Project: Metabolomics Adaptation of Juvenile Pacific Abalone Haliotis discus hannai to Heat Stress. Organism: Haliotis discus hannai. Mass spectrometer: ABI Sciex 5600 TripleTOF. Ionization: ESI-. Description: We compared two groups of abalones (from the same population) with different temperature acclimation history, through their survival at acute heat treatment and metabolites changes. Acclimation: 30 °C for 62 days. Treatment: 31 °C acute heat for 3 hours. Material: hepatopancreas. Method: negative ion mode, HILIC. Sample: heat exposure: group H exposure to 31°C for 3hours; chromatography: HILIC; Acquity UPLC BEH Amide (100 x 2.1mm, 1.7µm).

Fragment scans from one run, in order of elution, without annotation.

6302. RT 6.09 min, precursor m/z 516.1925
peak, mz, Int.
1, 61.986, 100
2, 63.993, 11
3, 113.025, 7
4, 146.043, 7
5, 161.045, 7
6, 173.095, 15
7, 174.090, 7

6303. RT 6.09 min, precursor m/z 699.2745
peak, mz, Int.
1, 45.995, 43
2, 61.989, 43
3, 145.048, 43
4, 173.084, 43
5, 245.026, 43
6, 259.055, 43
7, 272.071, 50
8, 338.985, 43
9, 341.014, 43
10, 356.247, 43
11, 367.200, 43
12, 368.146, 43
13, 379.021, 43
14, 381.029, 43
15, 382.026, 43
16, 398.106, 43
17, 407.081, 43
18, 411.878, 43
19, 442.088, 43
20, 444.067, 50
21, 451.382, 43
22, 498.215, 43
23, 519.152, 43
24, 522.063, 43
25, 539.216, 43
26, 557.018, 43
27, 561.009, 43
28, 564.272, 43
29, 568.151, 43
30, 575.264, 50
31, 576.185, 43
32, 600.043, 43
33, 607.017, 43
34, 617.155, 43
35, 619.251, 100
36, 697.017, 50

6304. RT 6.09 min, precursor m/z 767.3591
peak, mz, Int.
1, 87.007, 33
2, 100.043, 29
3, 142.051, 33
4, 172.095, 33
5, 176.016, 29
6, 185.020, 29
7, 186.080, 33
8, 190.079, 33
9, 244.087, 33
10, 245.173, 29
11, 283.117, 33
12, 287.130, 29
13, 305.127, 100
14, 310.012, 29
15, 311.181, 29
16, 315.182, 29
17, 317.993, 29
18, 365.143, 67
19, 377.147, 100
20, 383.155, 67
21, 425.168, 33
22, 467.180, 67
23, 527.190, 67
24, 540.251, 29
25, 545.178, 29
26, 587.221, 33
27, 591.365, 29
28, 606.276, 29
29, 619.237, 29
30, 628.141, 29
31, 629.219, 29
32, 647.233, 29
33, 661.291, 33
34, 666.233, 33
35, 699.241, 100
36, 749.196, 33

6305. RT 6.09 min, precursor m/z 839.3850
peak, mz, Int.
1, 100.992, 43
2, 131.047, 43
3, 252.077, 43
4, 258.149, 43
5, 305.122, 50
6, 364.998, 43
7, 390.946, 43
8, 422.062, 43
9, 425.151, 43
10, 454.118, 43
11, 457.848, 43
12, 467.168, 43
13, 492.092, 43
14, 496.209, 43
15, 527.194, 43
16, 533.014, 43
17, 545.195, 43
18, 582.032, 50
19, 612.058, 43
20, 616.000, 43
21, 633.135, 43
22, 636.250, 50
23, 649.329, 43
24, 666.367, 43
25, 667.187, 43
26, 676.037, 43
27, 682.024, 43
28, 699.226, 43
29, 707.807, 43
30, 718.163, 43
31, 719.275, 43
32, 749.753, 43
33, 767.301, 100
34, 768.384, 43
35, 777.350, 43
36, 821.268, 50

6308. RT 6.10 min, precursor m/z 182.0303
peak, mz, Int.
1, 42.002, 33
2, 59.016, 29
3, 62.963, 29
4, 66.036, 29
5, 69.010, 33
6, 78.963, 100
7, 79.957, 100
8, 80.966, 33
9, 108.014, 29
10, 110.026, 29
11, 120.971, 33
12, 138.981, 33

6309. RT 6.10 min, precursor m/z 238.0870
peak, mz, Int.
1, 45.001, 29
2, 59.014, 100
3, 61.991, 67
4, 73.027, 29
5, 75.012, 29
6, 77.006, 29
7, 81.047, 33
8, 82.073, 29
9, 83.051, 29
10, 92.053, 29
11, 108.033, 29
12, 122.040, 29
13, 133.035, 29
14, 136.034, 29
15, 150.053, 29
16, 151.044, 67
17, 158.960, 29
18, 159.958, 33
19, 176.044, 33
20, 177.962, 67
21, 194.113, 29

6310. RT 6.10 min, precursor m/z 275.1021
peak, mz, Int.
1, 59.014, 33
2, 60.989, 29
3, 68.996, 29
4, 71.013, 67
5, 72.047, 29
6, 72.993, 33
7, 75.900, 29
8, 78.956, 67
9, 81.042, 29
10, 87.014, 29
11, 88.039, 29
12, 95.014, 29
13, 97.100, 29
14, 100.028, 29
15, 101.023, 29
16, 114.019, 29
17, 115.050, 100
18, 116.033, 29
19, 117.004, 29
20, 118.948, 29
21, 125.103, 29
22, 130.068, 33
23, 131.089, 29
24, 142.048, 29
25, 145.065, 29
26, 147.023, 29
27, 152.049, 29
28, 153.018, 29
29, 154.981, 29
30, 156.100, 29
31, 157.053, 29
32, 159.010, 29
33, 161.097, 29
34, 169.056, 29
35, 171.064, 29
36, 195.119, 33

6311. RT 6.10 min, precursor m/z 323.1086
peak, mz, Int.
1, 55.020, 29
2, 58.031, 67
3, 59.011, 29
4, 71.013, 67
5, 74.007, 29
6, 74.992, 33
7, 78.960, 29
8, 83.013, 33
9, 86.028, 29
10, 87.011, 29
11, 89.027, 33
12, 98.024, 29
13, 98.989, 29
14, 100.018, 29
15, 102.999, 29
16, 112.040, 33
17, 113.024, 29
18, 114.093, 29
19, 115.065, 29
20, 120.018, 100
21, 130.049, 29
22, 139.029, 29
23, 141.043, 29
24, 142.053, 29
25, 142.987, 29
26, 145.060, 29
27, 146.045, 29
28, 147.811, 29
29, 151.039, 29
30, 154.063, 33
31, 155.065, 29
32, 158.962, 67
33, 163.033, 29
34, 174.057, 29
35, 184.959, 29
36, 193.921, 29

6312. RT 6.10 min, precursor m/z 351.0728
peak, mz, Int.
1, 59.016, 43
2, 60.993, 43
3, 61.992, 43
4, 68.025, 43
5, 73.029, 43
6, 78.955, 50
7, 80.964, 43
8, 96.016, 43
9, 96.961, 50
10, 101.019, 43
11, 109.032, 43
12, 111.011, 43
13, 115.009, 43
14, 124.007, 50
15, 129.019, 43
16, 141.018, 43
17, 146.040, 100
18, 154.999, 43
19, 160.008, 43
20, 165.072, 43
21, 171.009, 100
22, 172.999, 43
23, 184.976, 50
24, 192.045, 43
25, 194.940, 43
26, 200.051, 43
27, 204.026, 43
28, 215.139, 43
29, 216.932, 43
30, 220.138, 43
31, 231.083, 43
32, 235.799, 43
33, 237.060, 43
34, 245.112, 43
35, 258.931, 43
36, 267.134, 43

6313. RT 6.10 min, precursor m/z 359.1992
peak, mz, Int.
1, 41.994, 29
2, 59.015, 100
3, 61.983, 33
4, 71.012, 29
5, 72.005, 29
6, 73.026, 33
7, 78.955, 29
8, 87.009, 29
9, 96.012, 29
10, 98.024, 33
11, 101.024, 29
12, 108.081, 29
13, 113.034, 33
14, 125.042, 29
15, 127.038, 29
16, 129.095, 29
17, 130.058, 29
18, 131.086, 67
19, 138.076, 29
20, 149.077, 29
21, 173.096, 67
22, 183.081, 33
23, 228.122, 29
24, 230.985, 29
25, 234.932, 29
26, 237.034, 29
27, 240.125, 29
28, 243.158, 33
29, 245.046, 29
30, 254.032, 29
31, 264.145, 29
32, 272.060, 29
33, 273.139, 67
34, 279.171, 29
35, 282.985, 29
36, 285.041, 29

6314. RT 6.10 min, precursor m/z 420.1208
peak, mz, Int.
1, 61.989, 29
2, 72.991, 33
3, 80.961, 33
4, 98.960, 29
5, 100.037, 29
6, 103.046, 29
7, 104.031, 29
8, 124.010, 29
9, 126.062, 29
10, 131.041, 29
11, 133.055, 29
12, 136.013, 29
13, 136.960, 29
14, 137.994, 33
15, 139.017, 29
16, 141.019, 29
17, 154.050, 33
18, 168.063, 33
19, 192.987, 67
20, 214.069, 29
21, 220.144, 29
22, 222.022, 29
23, 229.010, 29
24, 234.065, 29
25, 234.986, 33
26, 245.046, 29
27, 258.181, 29
28, 274.984, 33
29, 284.031, 100
30, 285.034, 29
31, 286.133, 29
32, 288.112, 29
33, 301.105, 33
34, 306.066, 33
35, 332.125, 33
36, 360.070, 33

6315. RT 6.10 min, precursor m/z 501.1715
peak, mz, Int.
1, 59.016, 43
2, 61.988, 43
3, 85.033, 43
4, 87.010, 43
5, 89.028, 43
6, 97.030, 43
7, 101.021, 100
8, 104.041, 43
9, 107.034, 43
10, 131.036, 50
11, 132.032, 43
12, 158.999, 50
13, 161.051, 50
14, 167.066, 43
15, 173.092, 100
16, 177.036, 43
17, 179.057, 100
18, 221.075, 50
19, 230.104, 50
20, 281.069, 50
21, 346.138, 43
22, 357.217, 43
23, 367.187, 43
24, 370.125, 43
25, 371.194, 50
26, 381.123, 43
27, 387.210, 43
28, 389.076, 43
29, 394.152, 43
30, 396.146, 43
31, 413.183, 50
32, 421.315, 50
33, 439.327, 100
34, 457.199, 50
35, 466.246, 100
36, 483.202, 50

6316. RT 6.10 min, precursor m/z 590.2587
peak, mz, Int.
1, 61.989, 86
2, 73.027, 86
3, 78.916, 86
4, 113.022, 86
5, 118.044, 86
6, 124.005, 86
7, 136.997, 86
8, 137.962, 100
9, 146.043, 86
10, 160.050, 100
11, 161.046, 100
12, 173.086, 86
13, 174.097, 100
14, 193.047, 86
15, 201.080, 86
16, 203.098, 86
17, 224.138, 86
18, 284.093, 100
19, 332.092, 100
20, 362.955, 86
21, 364.048, 86
22, 394.126, 86
23, 402.171, 86
24, 404.005, 86
25, 411.143, 86
26, 413.314, 86
27, 417.080, 86
28, 421.315, 86
29, 434.114, 100
30, 439.330, 86
31, 454.214, 86
32, 455.854, 86
33, 460.233, 86
34, 475.188, 100
35, 500.316, 100
36, 572.246, 100

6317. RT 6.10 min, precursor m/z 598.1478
peak, mz, Int.
1, 146.041, 75
2, 161.047, 50
3, 171.003, 21
4, 173.005, 25
5, 175.026, 21
6, 178.837, 21
7, 179.064, 25
8, 180.049, 21
9, 182.021, 21
10, 185.029, 21
11, 256.094, 25
12, 273.083, 25
13, 295.006, 75
14, 313.008, 50
15, 341.012, 100
16, 341.115, 25
17, 356.147, 21
18, 408.230, 21
19, 411.120, 25
20, 418.145, 21
21, 431.822, 21
22, 434.164, 21
23, 439.254, 21
24, 447.123, 21
25, 450.111, 21
26, 469.270, 21
27, 488.924, 21
28, 506.047, 21
29, 516.086, 21
30, 523.259, 21
31, 528.098, 21
32, 535.269, 21
33, 538.281, 21
34, 542.142, 21
35, 542.299, 21
36, 598.142, 50

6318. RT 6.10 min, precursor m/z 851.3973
peak, mz, Int.
1, 114.016, 43
2, 260.068, 43
3, 276.008, 43
4, 297.001, 43
5, 323.106, 43
6, 341.009, 50
7, 347.981, 43
8, 371.118, 43
9, 376.097, 43
10, 398.129, 43
11, 523.053, 43
12, 531.984, 43
13, 532.311, 43
14, 533.080, 43
15, 566.940, 43
16, 576.155, 43
17, 581.145, 43
18, 598.114, 50
19, 598.396, 50
20, 628.065, 43
21, 645.237, 43
22, 687.224, 43
23, 688.068, 43
24, 720.128, 43
25, 769.098, 43
26, 791.220, 43
27, 792.921, 43
28, 815.240, 43
29, 819.341, 100
30, 819.555, 43
31, 821.390, 43
32, 846.796, 43
33, 848.748, 43

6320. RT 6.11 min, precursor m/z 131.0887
peak, mz, Int.
1, 42.002, 100
2, 43.023, 86
3, 58.031, 86
4, 59.019, 100
5, 70.030, 86
6, 87.049, 86
7, 97.022, 86

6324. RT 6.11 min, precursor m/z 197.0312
peak, mz, Int.
1, 42.005, 9
2, 44.999, 9
3, 59.012, 100
4, 61.032, 9
5, 62.962, 10
6, 63.965, 9
7, 65.010, 9
8, 66.012, 9
9, 70.027, 9
10, 71.020, 9
11, 72.991, 9
12, 75.007, 31
13, 76.969, 10
14, 78.956, 95
15, 81.950, 9
16, 84.049, 9
17, 86.039, 9
18, 87.010, 9
19, 89.018, 10
20, 94.982, 9
21, 96.965, 10
22, 101.002, 10
23, 109.041, 9
24, 110.032, 9
25, 111.020, 9
26, 119.022, 10
27, 122.981, 10
28, 124.024, 9
29, 126.057, 9
30, 127.104, 9
31, 134.984, 9
32, 136.942, 9
33, 152.997, 31
34, 154.945, 10
35, 157.000, 9
36, 178.895, 9

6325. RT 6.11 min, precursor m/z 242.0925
peak, mz, Int.
1, 78.958, 100
2, 152.999, 5
3, 168.043, 11

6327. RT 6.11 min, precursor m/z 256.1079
peak, mz, Int.
1, 42.001, 6
2, 58.041, 6
3, 78.958, 100
4, 79.956, 6
5, 80.962, 6
6, 88.037, 9
7, 96.971, 9
8, 124.007, 13
9, 125.042, 6
10, 152.999, 6
11, 171.005, 6
12, 182.059, 37

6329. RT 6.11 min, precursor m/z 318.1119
peak, mz, Int.
1, 60.994, 29
2, 78.956, 57
3, 96.971, 12
4, 122.984, 7
5, 124.998, 29
6, 152.999, 33
7, 168.045, 5
8, 171.005, 100
9, 181.022, 9
10, 182.059, 17
11, 197.024, 21
12, 226.048, 8
13, 242.081, 9

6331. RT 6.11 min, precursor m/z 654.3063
peak, mz, Int.
1, 130.052, 8
2, 136.041, 4
3, 145.041, 4
4, 154.049, 4
5, 204.086, 8
6, 213.081, 4
7, 377.147, 100
8, 396.149, 4
9, 404.070, 4
10, 447.159, 21
11, 491.195, 4
12, 566.261, 4
13, 636.265, 12

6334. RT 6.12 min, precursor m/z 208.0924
peak, mz, Int.
1, 43.019, 67
2, 59.014, 33
3, 60.043, 33
4, 61.989, 29
5, 65.037, 29
6, 66.012, 29
7, 71.012, 29
8, 72.993, 67
9, 74.024, 100
10, 78.034, 33
11, 79.962, 29
12, 83.021, 29
13, 93.006, 29
14, 101.021, 29
15, 103.051, 33
16, 111.017, 29
17, 137.006, 29

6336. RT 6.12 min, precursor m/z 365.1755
peak, mz, Int.
1, 41.999, 86
2, 59.012, 86
3, 85.031, 86
4, 94.983, 86
5, 96.972, 86
6, 97.959, 86
7, 100.041, 86
8, 123.907, 86
9, 142.997, 86
10, 144.056, 86
11, 153.063, 86
12, 157.049, 86
13, 160.064, 86
14, 167.035, 86
15, 168.098, 86
16, 170.005, 86
17, 171.014, 86
18, 176.098, 86
19, 183.090, 86
20, 198.096, 86
21, 201.020, 100
22, 203.096, 100
23, 204.102, 86
24, 206.014, 86
25, 214.087, 86
26, 215.102, 86
27, 217.925, 86
28, 218.041, 86
29, 222.091, 100
30, 225.168, 86
31, 235.098, 86
32, 245.127, 100
33, 263.074, 86
34, 265.025, 86
35, 272.217, 86
36, 273.039, 86

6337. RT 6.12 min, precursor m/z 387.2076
peak, mz, Int.
1, 59.009, 33
2, 61.988, 67
3, 71.015, 29
4, 72.995, 29
5, 88.039, 100
6, 91.042, 29
7, 98.035, 29
8, 101.024, 33
9, 113.018, 33
10, 119.031, 67
11, 127.055, 67
12, 128.036, 33
13, 130.049, 29
14, 138.058, 29
15, 144.027, 29
16, 145.061, 67
17, 159.083, 67
18, 195.042, 67
19, 195.158, 33
20, 198.060, 33
21, 243.199, 29
22, 254.155, 29
23, 257.175, 29
24, 258.154, 29
25, 267.182, 29
26, 272.190, 29
27, 281.099, 29
28, 285.190, 29
29, 298.135, 33
30, 299.048, 29
31, 307.033, 29
32, 307.148, 29
33, 308.102, 29
34, 325.226, 33
35, 327.183, 67
36, 369.209, 100

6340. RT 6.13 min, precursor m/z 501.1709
peak, mz, Int.
1, 59.017, 33
2, 61.991, 29
3, 85.033, 29
4, 89.026, 33
5, 96.956, 33
6, 99.003, 29
7, 100.010, 29
8, 100.986, 33
9, 113.018, 33
10, 119.028, 33
11, 143.036, 33
12, 145.055, 33
13, 159.010, 33
14, 161.040, 67
15, 179.059, 100
16, 187.107, 33
17, 221.064, 33
18, 244.120, 33
19, 312.139, 29
20, 318.093, 29
21, 318.941, 29
22, 323.017, 33
23, 332.986, 29
24, 353.098, 29
25, 355.225, 29
26, 357.259, 29
27, 358.985, 29
28, 363.145, 33
29, 366.078, 29
30, 380.141, 29
31, 396.132, 33
32, 413.160, 33
33, 421.315, 33
34, 439.200, 33
35, 439.324, 67
36, 483.242, 33

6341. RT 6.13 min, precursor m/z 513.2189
peak, mz, Int.
1, 113.033, 6
2, 171.081, 15
3, 173.094, 6
4, 225.160, 6
5, 451.331, 100
6, 453.325, 6

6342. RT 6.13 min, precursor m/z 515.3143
peak, mz, Int.
1, 61.989, 59
2, 101.023, 4
3, 131.081, 11
4, 173.094, 100
5, 179.053, 4
6, 451.320, 4

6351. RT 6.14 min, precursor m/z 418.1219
peak, mz, Int.
1, 61.992, 7
2, 63.966, 7
3, 78.985, 51
4, 89.024, 7
5, 136.003, 100
6, 148.011, 11
7, 238.031, 7

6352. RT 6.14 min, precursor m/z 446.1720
peak, mz, Int.
1, 59.012, 7
2, 61.986, 96
3, 72.009, 13
4, 74.021, 13
5, 78.960, 13
6, 87.011, 6
7, 89.027, 13
8, 94.029, 6
9, 97.026, 7
10, 101.028, 13
11, 104.034, 100
12, 113.025, 13
13, 115.045, 13
14, 119.045, 7
15, 136.007, 20
16, 143.031, 7
17, 161.042, 26
18, 179.053, 13
19, 200.045, 7
20, 221.062, 33
21, 243.033, 13
22, 264.028, 7
23, 282.024, 7
24, 299.174, 6
25, 302.172, 6
26, 314.061, 6
27, 316.196, 6
28, 317.164, 6
29, 325.188, 6
30, 332.133, 6
31, 345.061, 7
32, 349.041, 6
33, 355.219, 6
34, 367.227, 6
35, 383.109, 13
36, 418.091, 13

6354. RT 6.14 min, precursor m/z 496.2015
peak, mz, Int.
1, 154.061, 100
2, 161.044, 6
